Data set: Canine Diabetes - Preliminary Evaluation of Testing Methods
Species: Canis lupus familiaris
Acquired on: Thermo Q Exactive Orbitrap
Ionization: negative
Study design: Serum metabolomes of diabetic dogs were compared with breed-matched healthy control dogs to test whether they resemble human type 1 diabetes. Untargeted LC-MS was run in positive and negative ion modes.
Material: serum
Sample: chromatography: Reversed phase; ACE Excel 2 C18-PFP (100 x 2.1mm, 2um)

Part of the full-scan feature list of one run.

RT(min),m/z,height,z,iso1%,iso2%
0.73,159.030,3.0e6,-,-,-
0.73,181.038,2.6e6,-,-,-
0.73,325.125,1.6e6,-,-,-
0.73,283.058,1.3e6,-,-,-
0.73,87.008,1.1e6,-,-,-
0.73,199.020,1.0e6,-,-,-
0.73,225.099,8.2e6,1,10,-
0.73,193.035,4.8e6,1,9,-
0.73,178.048,2.5e6,-,-,-
0.73,176.033,7.9e5,-,-,-
0.73,275.053,7.4e5,-,-,-
0.74,367.105,2.5e7,1,14,3
0.74,223.046,2.3e7,1,8,2
0.74,195.051,6.8e6,-,-,-
0.74,366.109,6.2e6,-,-,-
0.74,209.030,7.3e5,-,-,-
0.74,197.022,2.8e6,1,11,-
0.75,124.991,2.9e7,1,2,4
0.75,258.982,1.1e7,1,7,95
0.75,163.018,4.3e6,1,4,6
0.75,80.916,3.0e6,-,-,-
0.75,78.918,2.7e6,-,-,-
0.75,241.029,1.7e6,1,13,36
0.75,122.976,1.6e6,-,-,-
0.75,411.095,1.2e6,1,19,-
0.75,195.992,1.1e6,-,-,-
0.75,103.003,9.9e5,-,-,-
0.75,140.986,8.2e5,-,-,-
0.75,152.996,7.3e5,-,-,-
0.75,353.090,1.1e6,-,-,-
0.75,383.100,9.1e5,-,-,-
0.76,277.037,1.3e7,1,9,1
0.76,295.047,3.4e6,1,11,-
0.76,276.041,3.3e6,-,-,-
0.76,294.051,8.7e5,-,-,-
0.76,132.995,3.6e6,1,2,-
0.76,292.072,3.4e6,1,10,33
0.76,242.052,1.4e6,-,-,-
0.76,269.051,1.4e6,-,-,-
0.76,138.971,1.3e6,-,-,-
0.76,242.079,1.1e6,-,-,-
0.76,257.054,9.1e5,1,22,32
0.76,131.999,9.1e5,-,-,-
0.76,351.073,7.2e5,-,-,-
0.76,146.046,1.0e7,1,5,1
0.76,163.025,5.4e6,-,-,-
0.76,165.040,4.4e6,1,7,-
0.76,239.115,3.3e6,1,12,-
0.76,204.004,7.1e5,-,-,-
0.76,154.898,7.1e5,-,-,-
0.77,323.079,1.7e7,1,11,3
0.77,322.082,4.3e6,-,-,-
0.77,185.022,7.9e5,-,-,-
0.77,344.102,7.2e5,1,18,-
0.77,189.021,4.8e6,1,4,-
0.77,233.011,3.1e6,1,7,-
0.77,188.025,1.1e6,-,-,-
0.77,235.063,1.1e6,-,-,-
0.77,279.053,1.1e7,1,9,2
0.77,278.056,2.8e6,-,-,-
0.77,200.015,1.8e6,-,-,-
0.77,199.969,1.6e6,-,-,-
0.77,315.093,8.4e5,1,14,-
0.77,232.015,7.2e5,-,-,-
0.77,174.088,3.1e7,1,7,1
0.77,164.039,1.1e7,-,-,-
0.77,210.065,7.5e6,1,6,32
0.77,131.083,4.4e6,1,6,-
0.78,135.030,8.1e7,1,4,1
0.78,197.808,5.7e6,1,2,50
0.78,195.811,4.7e6,1,2,-
0.78,232.047,3.3e6,1,8,34
0.78,192.988,1.7e6,-,-,-
0.78,126.905,6.4e6,-,-,-
0.78,162.839,1.4e6,-,-,-
0.78,75.008,1.1e6,-,-,-
0.79,160.842,1.7e6,-,-,-
0.79,242.043,9.1e5,1,8,41
0.79,146.947,1.7e6,1,3,34
0.79,308.099,1.5e6,1,13,9
0.80,110.970,1.8e6,-,-,-
0.80,166.029,1.2e6,-,-,-
0.80,157.037,4.6e7,1,4,1
0.80,193.013,6.8e6,1,4,32
0.80,152.048,3.6e6,1,5,35
0.80,200.965,3.6e6,1,5,2
0.80,114.031,9.0e5,1,3,-
0.81,152.002,1.1e7,1,3,5
0.81,162.077,1.0e6,1,9,-
0.82,129.019,3.1e6,1,6,-
0.82,174.046,9.3e5,1,7,64
0.82,199.038,3.2e7,1,7,33
0.82,191.020,5.1e6,1,7,-
0.82,207.051,2.9e6,1,8,-
0.82,282.083,1.0e6,1,10,-
0.83,207.015,9.0e6,1,7,2
0.83,228.996,1.5e6,1,7,1
0.83,191.056,1.4e6,1,9,-
0.83,82.954,1.4e6,-,-,-
0.83,209.066,2.0e7,1,8,-
0.83,132.030,3.0e6,1,5,-
0.83,110.976,4.7e6,1,1,4
0.83,180.034,8.7e5,1,7,5
0.84,105.019,2.1e6,1,4,-
0.84,149.045,3.1e6,1,6,1
0.86,187.047,1.9e6,1,5,-
0.86,100.004,1.1e6,1,4,-
0.86,182.013,1.3e6,1,5,6
0.86,220.939,1.4e6,1,6,6
0.87,269.054,9.3e5,1,11,33
0.87,75.008,8.3e5,-,-,-
0.89,130.062,5.3e6,1,4,-
0.89,88.040,1.7e6,1,4,-
0.89,181.062,1.5e6,1,8,-
0.89,274.104,1.0e6,1,12,-
0.89,178.983,8.8e5,1,4,2
0.92,103.003,1.5e6,1,3,-
0.92,277.042,9.4e5,1,7,-
0.92,157.037,4.6e6,1,4,-
0.92,223.024,8.1e5,1,4,33
0.92,182.046,1.3e6,1,8,-
0.94,206.103,4.6e6,1,9,1
0.94,146.082,1.8e6,1,7,-
0.94,196.074,1.6e6,1,8,34
0.95,250.093,3.2e6,1,9,2
0.95,340.088,2.2e6,1,12,3
0.96,166.018,8.8e6,1,4,4
0.96,155.046,8.7e5,1,7,-
0.96,119.035,8.5e6,1,5,1
0.97,173.093,1.5e7,1,7,1
0.98,196.028,1.1e6,1,6,5
1.04,144.030,8.8e5,1,6,-
1.05,133.014,8.5e6,1,4,1
1.07,146.046,1.0e6,1,6,-
1.08,124.991,5.2e6,1,2,4
1.08,173.057,1.4e6,1,7,1
1.10,174.956,1.4e6,1,4,1
1.10,160.842,1.4e6,-,-,-
1.11,162.839,1.3e6,-,-,-
1.11,220.939,2.8e6,-,-,-
1.12,112.986,1.7e7,1,2,-
1.12,119.035,7.3e6,1,4,1
1.12,116.072,7.5e5,1,6,-
1.17,116.035,1.4e6,1,6,-
1.17,85.004,1.1e6,-,-,-
1.17,89.045,1.1e6,-,-,-
1.18,201.002,1.5e6,1,7,-
1.19,146.983,8.7e5,-,-,-
1.20,88.988,6.5e7,-,-,-
1.21,224.023,3.4e6,1,6,4
1.21,146.082,2.0e6,1,9,-
1.21,186.045,2.5e6,-,-,-
1.21,263.008,1.3e6,-,-,-
1.21,89.024,4.3e8,1,3,1
1.21,133.014,1.6e7,1,4,1
1.21,187.042,1.0e7,1,6,1
1.21,87.008,4.1e6,1,3,-
1.21,131.046,1.8e6,1,5,-
1.21,177.040,1.1e6,1,5,-
1.21,179.056,8.0e5,-,-,-
1.22,149.009,9.3e5,-,-,-
1.22,201.038,6.1e6,-,-,-
1.22,157.012,2.1e6,-,-,-
1.25,178.054,1.4e6,-,-,-
1.27,187.072,2.7e6,1,8,1
1.28,254.982,4.9e6,1,7,4
1.31,178.054,1.4e6,-,-,-
1.39,148.044,2.9e6,1,6,-
1.41,243.062,3.6e6,1,10,2
1.41,333.057,9.0e5,1,14,2
1.41,174.041,1.3e6,-,-,-
1.51,147.030,8.5e5,1,6,-
1.54,362.084,5.7e6,1,14,3
1.54,318.094,1.0e7,1,12,2
1.54,370.055,1.7e6,1,13,4
1.55,272.089,1.4e7,1,11,2
1.55,308.065,4.2e6,1,11,30
1.56,440.142,2.1e6,1,21,5
1.56,235.034,7.5e5,1,10,-
1.57,123.056,6.4e6,1,7,-
1.57,167.046,4.3e6,1,8,1
1.57,121.041,2.0e6,1,7,-
1.57,291.110,1.1e6,1,14,2
1.57,245.104,8.5e5,1,12,-
1.57,257.042,7.4e5,1,12,-
1.60,160.842,1.4e6,1,3,94
1.61,129.019,7.9e5,-,-,-
1.72,160.061,8.5e5,1,8,-
1.73,96.960,8.3e6,-,-,-
1.76,208.937,9.0e5,-,-,-
1.78,257.016,1.5e6,1,7,2
1.78,264.988,7.3e5,1,6,-
1.78,128.035,1.9e7,1,5,1
1.78,167.021,8.3e6,1,6,1
1.85,130.051,1.3e6,1,6,-
1.88,191.020,5.4e6,1,7,1
1.98,135.031,7.9e6,1,6,-
2.01,161.009,1.0e6,1,7,1
2.02,117.019,2.1e6,1,5,-
2.06,139.007,8.8e6,-,-,-
2.10,103.040,3.1e6,1,5,1
2.13,302.099,1.1e6,1,13,-
2.20,130.051,2.2e6,1,6,1
2.27,117.019,1.7e7,1,5,1
2.27,121.033,7.3e5,-,-,-
2.30,103.040,1.9e7,1,5,1
2.31,171.027,1.1e6,1,6,-
2.42,151.026,4.0e6,1,6,1
2.48,189.040,3.5e6,1,8,1
2.49,220.939,2.6e6,-,-,-
3.00,167.035,1.9e6,1,9,-
3.35,118.999,1.0e6,1,4,-
3.35,116.983,7.3e6,-,-,-
3.36,180.067,2.8e6,1,10,1
3.93,79.957,7.2e5,-,-,-
3.95,79.957,8.6e5,-,-,-
3.97,204.981,1.0e6,-,-,-
3.97,187.979,4.5e6,-,-,-
3.99,400.962,2.8e6,-,-,-
3.99,256.974,1.5e6,-,-,-
3.99,188.986,1.3e8,1,7,5
3.99,378.980,1.5e6,1,16,-
3.99,79.957,9.6e5,-,-,-
4.00,424.038,1.4e6,-,-,-
4.00,197.808,1.5e6,-,-,-
4.00,195.811,1.1e6,-,-,-
4.01,109.029,1.1e6,-,-,-
4.01,79.957,9.3e5,-,-,-
4.03,79.957,8.9e5,-,-,-
4.04,79.957,8.2e5,-,-,-
4.05,300.963,2.1e6,1,10,-
4.05,117.056,9.6e5,-,-,-
4.91,89.991,1.3e6,-,-,-
4.98,306.925,1.2e6,-,-,-
5.40,156.975,8.3e5,-,-,-
5.40,153.023,7.7e5,1,5,-
5.60,220.065,7.1e5,-,-,-
5.83,220.065,1.3e6,1,9,5
5.93,153.023,2.4e6,-,-,-
5.95,117.056,4.1e6,1,5,1
6.10,267.073,2.8e7,1,12,1
6.10,357.069,4.6e6,1,15,2
6.10,535.154,2.1e6,1,29,8
6.10,303.050,1.7e6,1,12,32
6.10,335.061,1.5e6,1,14,3
6.10,208.065,9.1e5,1,9,5
6.10,313.079,8.7e5,1,13,-
6.10,135.031,7.3e5,1,5,-
6.16,85.004,1.6e6,-,-,-
6.23,282.084,3.7e6,1,11,1
6.23,372.080,1.0e6,1,15,4
6.23,328.090,9.0e5,1,14,2
6.24,220.939,1.9e6,1,6,-
6.24,232.059,1.1e6,1,10,2
6.24,72.993,8.4e5,1,3,-
6.25,164.072,5.0e6,1,10,1
6.25,100.004,1.8e6,-,-,-
6.35,300.084,2.2e6,1,11,2
6.38,88.004,8.5e5,-,-,-
6.39,210.077,8.0e5,1,10,-
6.48,253.083,1.0e6,1,12,2
6.49,207.077,2.5e6,1,11,1
6.49,190.051,1.1e6,1,11,-
6.63,218.103,7.6e6,1,10,1
6.75,144.067,9.8e5,1,7,-
6.81,218.997,4.1e6,1,8,5
6.83,248.023,2.1e6,1,8,4
6.86,175.061,1.2e6,-,-,-
6.87,129.056,5.7e6,1,7,-
6.87,261.134,1.7e6,1,14,2
6.88,380.156,4.2e6,1,19,3
6.88,249.063,8.2e5,1,11,-
6.93,174.056,8.9e5,-,-,-
7.03,188.986,2.3e6,1,6,5
7.04,145.051,2.3e6,1,7,1
7.08,208.061,2.0e6,1,11,1
7.10,158.082,1.9e6,1,8,-
7.14,83.025,1.1e6,-,-,-
7.17,253.119,8.3e5,1,14,-
7.19,234.080,3.0e6,1,10,4
7.24,217.017,7.9e6,1,9,4
7.26,132.868,1.2e6,-,-,-
7.26,134.865,1.2e6,-,-,-
7.34,238.018,8.2e5,1,10,-
7.34,216.981,1.1e6,1,9,5
7.36,240.979,2.6e6,1,9,4
7.36,79.956,7.5e5,-,-,-
7.36,195.811,1.7e6,1,3,-
7.36,199.805,9.7e5,-,-,-
7.37,172.991,1.8e8,1,6,5
7.37,162.839,4.1e6,-,-,-
7.37,368.972,2.5e6,1,16,10
7.37,93.034,2.2e6,1,7,-
7.37,197.808,2.0e6,-,-,-
7.37,392.048,1.0e6,1,19,-
7.37,164.836,1.3e6,-,-,-
7.37,302.949,9.8e5,1,11,6
7.41,160.842,4.2e6,-,-,-
7.42,238.018,1.1e7,1,11,4
7.42,96.960,3.8e6,-,-,-
7.42,129.056,1.0e7,1,7,1
7.44,403.166,1.1e6,1,25,4
7.44,202.087,8.5e5,1,12,-
7.44,246.077,8.1e5,1,16,-
7.44,131.071,1.1e6,1,6,-
7.47,181.051,1.1e7,1,9,1
7.47,299.071,1.4e6,1,12,4
7.47,249.038,8.3e5,1,12,3
7.50,174.956,3.9e6,1,4,-
7.52,216.066,1.3e6,1,13,-
7.54,234.974,8.6e5,1,9,8
7.55,245.990,9.1e5,-,-,-
7.56,160.842,1.1e6,1,3,90
7.56,174.056,7.6e6,1,11,1
7.56,172.041,7.6e5,-,-,-
7.58,222.077,9.7e5,1,12,-
7.61,129.056,1.4e6,1,7,-
7.61,248.096,1.2e6,1,10,-
7.61,227.104,1.0e6,1,11,2
7.61,259.969,1.3e6,1,9,9
7.61,243.992,2.3e6,1,9,-
7.61,274.089,9.3e5,1,18,-
7.62,206.101,8.8e6,1,14,1
7.62,271.070,6.5e6,1,12,1
7.62,230.103,5.0e6,1,11,2
7.62,432.173,8.5e5,1,34,6
7.62,203.083,6.5e7,1,11,1
7.62,407.172,7.3e6,1,25,4
7.62,429.154,3.0e6,1,26,4
7.62,410.191,2.0e6,1,32,6
7.62,249.088,1.0e6,1,18,-
7.63,491.125,7.4e5,1,27,5
7.63,333.040,7.8e5,1,15,-
7.64,312.072,1.9e6,1,15,4
7.65,238.018,9.0e6,1,11,4
7.67,269.067,1.2e6,1,13,-
7.68,144.045,2.4e6,-,-,-
7.68,256.023,1.3e6,1,11,1
7.68,172.041,8.9e5,1,11,-
7.68,188.035,2.4e7,1,11,1
7.74,249.088,1.8e6,1,13,2
7.75,292.086,1.2e6,1,12,4
7.80,212.072,9.7e5,1,16,-
7.81,167.038,1.5e7,1,5,4
7.81,203.002,1.3e6,1,9,4
7.85,159.066,8.6e5,1,8,-
7.86,131.071,1.1e6,-,-,-
7.87,261.007,9.9e5,1,9,4
7.87,158.082,9.9e5,1,8,-
7.90,229.959,1.5e6,1,6,9
7.93,178.051,1.4e6,1,11,-
7.95,261.007,2.4e6,1,11,4
7.95,263.104,1.4e6,1,14,1
7.99,131.071,4.3e6,1,6,1
8.02,187.007,3.5e6,1,7,4
8.04,226.087,9.3e5,1,16,1
8.05,172.098,4.9e6,1,9,1
8.10,158.082,3.0e6,1,7,1
8.10,167.038,8.1e5,1,8,5
8.10,215.083,7.5e6,1,13,1
8.10,218.101,1.1e6,1,15,-
8.10,283.070,1.1e6,1,15,2
8.13,153.019,7.5e5,1,7,-
8.17,165.019,1.9e6,1,9,1
8.18,163.044,2.2e6,1,7,4
8.23,186.114,9.4e5,1,9,-
8.23,240.085,1.0e6,1,11,-
8.23,172.098,2.3e7,1,9,1
8.25,212.002,9.2e7,1,9,4
8.25,164.836,2.8e6,1,2,10
8.25,279.989,2.7e6,1,11,4
8.25,446.994,1.3e6,1,18,12
8.25,79.957,1.1e6,-,-,-
8.25,231.033,2.8e7,1,10,4
8.25,160.842,9.5e6,1,2,91
8.25,341.960,7.7e5,1,13,5
8.25,466.024,7.4e5,1,23,10
8.25,197.808,7.2e5,-,-,-
8.27,260.054,1.9e6,1,12,2
8.27,192.067,3.4e7,1,11,1
8.29,230.997,1.9e6,1,8,4
8.29,250.072,9.4e5,1,13,1
8.37,308.117,1.6e6,1,13,4
8.45,204.070,1.8e7,1,9,4
8.45,272.057,1.4e6,1,10,4
8.46,314.883,1.4e6,1,7,4
8.48,268.065,1.9e6,1,14,4
8.49,165.056,7.2e6,1,10,1
8.51,232.083,6.5e7,1,10,2
8.51,158.009,9.6e6,1,5,1
8.51,300.070,2.5e6,1,11,2
8.51,115.003,8.0e5,1,5,-
8.52,160.842,1.9e6,-,-,-
8.52,162.839,1.8e6,-,-,-
8.53,309.101,1.0e6,1,15,4
8.55,252.029,4.1e6,1,9,32
8.55,121.030,1.2e6,1,6,-
8.55,151.040,2.1e6,1,9,1
8.56,173.082,5.6e6,1,9,1
8.57,212.979,1.3e6,1,5,-
